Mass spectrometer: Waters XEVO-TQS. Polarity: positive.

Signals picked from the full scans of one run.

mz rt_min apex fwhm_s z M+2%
307.124 22.43 5.3e6 60 - -
81.431 22.48 9.6e6 146 - -
345.593 22.48 5.6e6 63 - -
359.931 22.48 4.8e6 38 - -
81.367 22.53 9.0e6 146 - -
102.105 22.53 8.1e6 199 - -
275.056 22.53 5.4e6 60 - -
139.358 22.53 5.0e6 25 - -
59.860 22.59 4.9e6 32 - -
274.736 22.59 4.8e6 54 - -
278.640 22.59 4.7e6 73 - -
81.495 22.64 8.9e6 161 - -
209.959 22.64 5.7e6 63 - -
143.007 22.64 4.7e6 41 - -
97.689 22.69 5.8e6 130 - -
242.667 22.69 5.5e6 35 - -
145.823 22.69 5.2e6 104 - -
81.239 22.75 9.8e6 155 - -
252.589 22.75 6.3e6 57 - -
167.842 22.75 5.0e6 41 - -
168.034 22.80 5.6e6 22 - -
143.967 22.80 5.2e6 25 - -
101.977 22.85 9.2e6 183 - -
101.785 22.85 7.3e6 180 - -
101.849 22.85 6.8e6 146 - -
181.604 22.85 5.9e6 38 - -
97.625 22.85 5.4e6 35 - -
174.563 22.90 5.0e6 25 - -
81.687 22.96 1.0e7 146 - -
204.198 22.96 5.4e6 35 - -
124.380 22.96 5.0e6 32 - -
81.559 23.01 8.8e6 158 - -
203.238 23.01 5.8e6 22 - -
186.724 23.01 5.7e6 51 - -
306.676 23.06 5.6e6 22 - -
333.367 23.06 5.6e6 82 - -
142.814 23.06 5.2e6 19 - -
227.433 23.06 4.9e6 25 - -
167.970 23.06 4.8e6 22 - -
202.342 23.11 5.1e6 104 - -
